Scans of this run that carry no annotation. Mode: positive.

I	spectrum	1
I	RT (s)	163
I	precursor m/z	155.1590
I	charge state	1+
ProductMz  INTENSITY
=====================
91.0538    163
92.0600    266
121.0976   714
155.1586   999

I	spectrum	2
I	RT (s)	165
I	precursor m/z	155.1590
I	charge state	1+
ProductMz  INTENSITY
=====================
91.0538    153
92.0600    267
121.0976   715
155.1586   999

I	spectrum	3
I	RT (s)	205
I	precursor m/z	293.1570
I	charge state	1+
ProductMz  INTENSITY
=====================
105.0331   35
171.1204   846
172.1238   60
275.1467   50
293.1566   999

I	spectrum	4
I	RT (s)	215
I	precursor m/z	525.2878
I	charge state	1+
ProductMz  INTENSITY
=====================
84.0801    11
90.9837    10
92.0827    12
108.8999   11
115.8882   9
121.0643   10
141.0536   19
161.0954   15
175.1320   11
191.1061   12
203.1037   11
211.1485   10
224.1367   10
262.1078   10
321.1452   11
325.9948   9
337.1006   11
394.7595   10
415.2425   10
459.5522   10
463.1538   21
466.3675   11
479.1647   20
489.1703   28
507.1454   27
507.2226   14
525.2891   999

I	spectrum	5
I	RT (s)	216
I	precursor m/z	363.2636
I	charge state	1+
ProductMz  INTENSITY
=====================
345.1411   7
346.1272   12
363.2624   999

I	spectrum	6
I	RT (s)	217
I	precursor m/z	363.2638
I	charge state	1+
ProductMz  INTENSITY
=====================
317.1425   7
318.1340   8
345.1416   12
345.1797   7
346.1275   14
363.2633   999

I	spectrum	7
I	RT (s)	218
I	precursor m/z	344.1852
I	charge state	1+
ProductMz  INTENSITY
=====================
58.0647    7
60.0805    10
148.1116   228
149.1147   17
158.0721   134
159.0801   58
160.0880   25
200.9729   23
204.0775   89
205.0811   11
216.9674   19
238.9882   31
256.9984   8
266.9824   10
284.9936   182
285.9969   23
344.1844   999

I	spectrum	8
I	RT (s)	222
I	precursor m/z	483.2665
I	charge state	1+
ProductMz  INTENSITY
=====================
57.0648    12
59.9676    13
78.1018    14
81.0841    13
86.0957    13
109.1300   13
117.9148   12
128.0703   15
149.9892   21
161.0589   16
172.0940   12
173.0952   16
177.0899   14
185.0282   19
215.1052   24
219.0647   20
223.0777   14
299.6704   15
315.1199   21
403.1825   14
419.1731   21
439.1871   15
465.1328   36
465.1840   36
483.2694   999

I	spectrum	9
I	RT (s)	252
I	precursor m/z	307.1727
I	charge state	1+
ProductMz  INTENSITY
=====================
185.1359   999
186.1392   81
307.1723   701

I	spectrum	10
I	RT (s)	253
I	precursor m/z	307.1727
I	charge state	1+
ProductMz  INTENSITY
=====================
185.1360   999
186.1394   80
307.1726   786

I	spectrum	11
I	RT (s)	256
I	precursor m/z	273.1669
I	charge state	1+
ProductMz  INTENSITY
=====================
70.0648    5
185.0953   6
196.1688   10
199.1110   9
213.0896   11
213.1267   10
227.1049   19
227.1422   13
239.1751   11
243.1118   6
245.1168   10
245.1528   6
255.1022   9
255.1378   12
256.2001   6
273.1664   999

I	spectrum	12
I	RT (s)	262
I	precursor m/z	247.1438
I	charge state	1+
ProductMz  INTENSITY
=====================
147.0550   54
174.0910   47
174.1274   33
200.0941   32
202.1222   999
204.1379   40
212.1065   106
218.1045   41
229.1354   55
230.1171   463
247.1445   965

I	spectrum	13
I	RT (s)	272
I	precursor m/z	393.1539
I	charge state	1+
ProductMz  INTENSITY
=====================
137.0587   31
215.1050   34
217.1209   34
241.1205   32
243.1360   31
245.1152   32
255.1348   36
257.1153   36
259.1317   34
267.1362   32
269.1166   45
273.1115   52
283.1313   53
283.1658   31
285.1470   34
287.1256   59
287.1629   33
301.1415   76
311.1252   77
311.1617   50
313.1405   33
315.1203   55
319.1538   33
329.1367   142
329.1724   57
331.1514   48
333.1338   51
347.1087   33
347.1477   126
349.1591   34
357.1308   110
357.1679   40
375.1027   38
375.1413   183
375.1827   59
393.1492   999

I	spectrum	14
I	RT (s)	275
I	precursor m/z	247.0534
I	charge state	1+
ProductMz  INTENSITY
=====================
133.0641   6
159.0797   6
159.1161   9
173.0956   7
173.1316   5
176.1066   6
187.0748   6
187.1108   19
187.1473   6
189.0901   5
191.1064   6
201.0897   15
201.1266   19
202.1218   7
203.1054   5
205.0835   7
205.1217   14
219.0591   6
219.1005   8
219.1151   7
219.1376   8
227.0482   11
229.0855   9
229.0998   6
229.1187   19
229.1917   11
230.1168   7
232.0858   5
238.1963   8
241.0649   9
247.0529   999

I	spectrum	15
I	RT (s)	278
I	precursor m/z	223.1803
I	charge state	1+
ProductMz  INTENSITY
=====================
137.1075   8
167.1178   14
179.0498   5
187.0549   7
189.0701   6
193.0647   14
195.0795   7
195.1161   13
199.0558   7
203.0483   29
205.1704   5
208.0884   5
211.0533   9
217.0644   57
223.1797   999

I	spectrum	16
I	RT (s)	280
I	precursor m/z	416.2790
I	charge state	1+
ProductMz  INTENSITY
=====================
138.1271   41
164.1425   27
177.1505   47
178.1588   34
188.1432   29
190.1585   172
218.1880   32
259.1303   32
274.2156   387
370.2735   37
380.2568   111
398.2675   892
416.2831   999

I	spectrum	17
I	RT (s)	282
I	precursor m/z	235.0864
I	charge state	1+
ProductMz  INTENSITY
=====================
151.0384   10
161.0955   6
175.0746   7
175.1109   8
189.0904   10
189.1270   11
207.1156   6
217.1001   14
217.1208   17
235.0860   999

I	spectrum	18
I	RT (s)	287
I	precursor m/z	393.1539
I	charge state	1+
ProductMz  INTENSITY
=====================
109.0638   32
161.0951   35
189.0900   31
203.1052   32
205.0842   30
241.1205   34
243.1362   32
255.1362   41
257.1517   31
269.1175   34
269.1514   35
273.1093   35
273.1474   31
283.1316   54
283.1669   32
285.1469   33
287.1245   49
287.1606   37
301.1419   77
311.1256   65
311.1613   43
315.1205   50
315.1570   42
329.1366   113
329.1725   52
331.1506   57
333.1326   49
339.1565   31
347.1474   120
347.1938   37
349.1609   46
357.1306   85
357.1680   61
375.1411   178
375.1821   79
393.1490   999

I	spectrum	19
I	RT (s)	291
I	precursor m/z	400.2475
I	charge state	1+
ProductMz  INTENSITY
=====================
200.1423   5
214.1582   17
215.1660   106
216.1694   11
247.1564   6
270.2204   14
400.2466   999

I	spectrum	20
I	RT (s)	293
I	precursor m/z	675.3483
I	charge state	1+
ProductMz  INTENSITY
=====================
66.9278    13
75.0387    49
176.1064   323
177.1099   73
206.1170   40
216.1010   10
234.1118   45
235.1150   12
601.3459   246
602.3491   248
603.3519   45
675.3457   999

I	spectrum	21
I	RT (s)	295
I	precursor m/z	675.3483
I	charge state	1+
ProductMz  INTENSITY
=====================
75.0375    46
176.1062   227
177.1105   23
206.1170   21
234.1114   21
601.3458   241
602.3480   65
675.3450   999

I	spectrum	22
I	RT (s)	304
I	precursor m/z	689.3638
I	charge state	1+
ProductMz  INTENSITY
=====================
190.1220   266
191.1262   30
220.1326   99
221.1359   13
248.1273   208
249.1300   27
307.1646   23
533.2801   9
615.3614   198
616.3647   71
689.3618   999

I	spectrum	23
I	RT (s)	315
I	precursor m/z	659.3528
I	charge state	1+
ProductMz  INTENSITY
=====================
65.0390    11
176.1062   285
177.1099   49
206.1168   40
234.1115   47
235.1147   11
585.3508   217
586.3541   138
587.3558   25
659.3506   999

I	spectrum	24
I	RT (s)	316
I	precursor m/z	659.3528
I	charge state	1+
ProductMz  INTENSITY
=====================
65.0391    10
176.1062   243
177.1107   26
206.1167   27
234.1114   39
585.3505   217
586.3539   78
659.3506   999

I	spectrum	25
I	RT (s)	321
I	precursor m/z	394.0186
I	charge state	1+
ProductMz  INTENSITY
=====================
181.0408   972
182.0488   84
194.0487   676
195.0565   107
206.0487   72
227.0462   151
234.0797   587
248.0954   514
249.1032   999
250.1108   200
252.0893   35
264.0901   173
266.1059   227
281.0928   123
331.1530   32
348.1783   32
376.0074   500
376.1740   71
394.0176   878

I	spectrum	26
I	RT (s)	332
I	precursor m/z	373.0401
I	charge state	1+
ProductMz  INTENSITY
=====================
174.0907   31
175.0984   169
187.0981   51
201.1139   63
214.0856   82
229.1083   284
267.1375   56
281.1173   33
281.1523   36
285.1472   49
295.1340   31
299.1634   47
299.9869   33
309.1485   65
309.1837   60
311.1268   31
311.1631   31
313.1434   60
313.1785   33
327.1235   32
327.1590   128
327.1944   61
329.1361   41
329.1727   41
335.1698   39
337.1415   40
337.1809   117
345.1698   32
355.1189   33
355.1530   152
355.1907   90
356.0128   999
373.0399   60

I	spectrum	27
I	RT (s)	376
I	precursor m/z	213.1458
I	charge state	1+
ProductMz  INTENSITY
=====================
157.1004   79
169.1001   29
171.0797   36
171.1160   61
185.0952   109
185.1318   78
195.1160   33
213.1454   999

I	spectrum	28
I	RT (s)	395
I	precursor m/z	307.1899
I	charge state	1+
ProductMz  INTENSITY
=====================
99.0434    280
109.0644   52
109.1007   85
127.0756   50
151.0746   171
161.0961   55
173.1328   47
177.0907   56
179.1065   51
185.1352   46
189.1266   74
191.1062   52
191.1421   75
201.1275   58
205.1218   49
207.1369   147
219.1367   66
229.1211   68
229.1587   53
231.1380   52
233.1156   113
243.1357   86
243.1738   46
247.1292   99
247.1691   54
249.1480   69
251.1243   137
261.1457   156
261.1844   53
271.1329   56
271.1686   105
279.1352   65
279.1739   46
289.1437   158
289.1793   358
307.1911   999

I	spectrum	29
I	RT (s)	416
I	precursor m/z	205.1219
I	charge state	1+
ProductMz  INTENSITY
=====================
85.0282    14
93.0694    7
105.0697   9
107.0853   10
117.0696   7
119.0850   15
121.0646   13
121.1005   21
131.0847   17
133.1009   6
135.0799   14
135.1166   10
145.0647   10
145.1005   51
147.0803   11
147.1167   7
149.0589   19
149.0960   12
149.1324   8
159.0795   21
159.1162   55
161.0949   17
161.1326   8
163.0747   21
163.1112   68
169.1009   9
173.0957   7
175.1116   9
177.0543   7
177.0903   22
177.1265   34
187.0739   20
187.1111   47
187.1487   9
190.0780   8
205.1198   999

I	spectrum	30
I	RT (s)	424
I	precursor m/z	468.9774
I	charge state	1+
ProductMz  INTENSITY
=====================
169.0124   52
174.0668   116
175.0746   49
186.0154   18
300.9703   10
324.0613   6
326.9503   10
342.0720   12
468.9758   999

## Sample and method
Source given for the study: environmental samples
MS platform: LTQ Orbitrap Elite
This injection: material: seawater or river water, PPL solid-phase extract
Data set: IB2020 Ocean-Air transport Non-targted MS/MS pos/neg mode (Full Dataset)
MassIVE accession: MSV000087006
